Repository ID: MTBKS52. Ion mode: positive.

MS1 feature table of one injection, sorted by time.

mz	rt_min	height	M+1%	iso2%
215.010	1.34	2.1e1	-	-
129.022	1.36	7.2e1	-	-
113.967	1.36	1.8e1	-	-
147.077	1.36	1.5e1	-	-
215.015	1.37	1.7e1	-	-
230.986	1.38	4.1e1	-	-
128.953	1.38	1.7e1	-	-
148.059	1.40	2.9e1	-	-
434.960	1.40	2.4e1	-	-
191.017	1.40	1.7e1	-	-
131.036	1.40	1.8e1	-	-
123.047	1.41	7.3e1	-	-
269.962	1.41	5.4e1	-	-
361.942	1.41	2.5e1	-	-
382.066	1.41	2.1e1	-	-
246.980	1.42	2.6e1	-	-
399.936	1.42	1.5e1	-	-
175.024	1.43	5.2e1	-	-
348.058	1.44	5.5e1	-	-
104.059	1.44	4.1e1	-	-
436.962	1.44	1.8e1	-	-
141.015	1.45	2.6e1	-	-
348.051	1.45	7.1e1	17	-
314.959	1.45	2.1e1	-	-
425.978	1.45	1.5e1	-	-
189.032	1.46	1.5e1	-	-
451.945	1.47	2.3e1	-	-
335.927	1.48	2.3e1	-	-
365.091	1.48	1.5e1	-	-
148.063	1.49	4.7e1	-	-
461.950	1.49	3.9e1	-	-
449.947	1.50	8.5e1	-	-
450.949	1.50	7.7e1	-	-
405.960	1.50	6.7e1	-	-
125.023	1.50	6.2e1	-	-
452.967	1.50	3.5e1	-	-
123.010	1.50	2.8e1	-	-
185.006	1.50	2.5e1	-	-
454.955	1.50	2.0e1	-	-
222.060	1.51	7.0e1	-	-
125.028	1.51	6.9e1	-	-
143.034	1.51	6.9e1	-	-
247.121	1.51	4.8e1	-	-
443.942	1.51	1.5e1	-	-
157.010	1.51	7.2e1	-	-
148.059	1.51	4.0e1	-	-
347.964	1.51	1.6e1	-	-
157.014	1.52	7.8e1	-	-
147.031	1.52	6.2e1	-	-
215.012	1.52	5.4e1	-	-
391.957	1.52	3.5e1	-	-
277.022	1.52	3.2e1	-	-
230.982	1.53	7.8e1	-	-
187.108	1.53	3.1e1	-	-
589.036	1.53	2.3e1	-	-
230.987	1.54	6.8e1	-	-
406.121	1.54	3.1e1	-	-
544.106	1.54	2.2e1	-	-
263.004	1.54	1.8e1	-	-
673.125	1.55	4.7e1	-	-
335.937	1.55	2.4e1	-	-
128.954	1.56	1.9e1	-	-
451.954	1.56	1.9e1	-	-
175.108	1.56	1.7e1	-	-
229.150	1.56	7.1e1	-	-
188.090	1.58	2.1e1	-	-
113.966	1.59	2.5e1	-	-
143.957	1.59	1.6e1	-	-
130.051	1.60	6.4e1	-	-
169.016	1.60	1.8e1	-	-
153.042	1.61	1.5e1	-	-
189.036	1.62	2.1e1	-	-
143.038	1.63	1.6e1	-	-
256.122	1.64	2.8e1	-	-
148.059	1.64	2.5e1	-	-
228.958	1.65	3.7e1	-	-
170.081	1.66	2.1e1	-	-
229.146	1.67	2.7e1	-	-
104.110	1.67	2.1e1	-	-
158.962	1.69	4.4e1	-	-
170.075	1.72	1.5e1	-	-
143.035	1.72	1.5e1	-	-
128.955	1.73	2.7e1	-	-
141.963	1.73	5.4e1	-	-
292.121	1.73	2.4e1	-	-
158.959	1.75	3.8e1	-	-
117.942	1.77	1.5e1	-	-
121.070	1.80	3.5e1	-	-
128.957	1.80	2.7e1	-	-
190.070	1.80	2.2e1	-	-
514.099	1.81	8.3e1	-	-
158.964	1.81	3.7e1	-	-
313.558	1.81	1.9e1	-	-
696.026	1.82	4.7e1	-	-
635.160	1.82	2.3e1	-	-
333.131	1.84	4.6e1	-	-
229.150	1.84	9.0e1	-	-
113.038	1.84	8.7e1	-	-
283.119	1.85	1.5e1	-	-
290.119	1.86	1.5e1	-	-
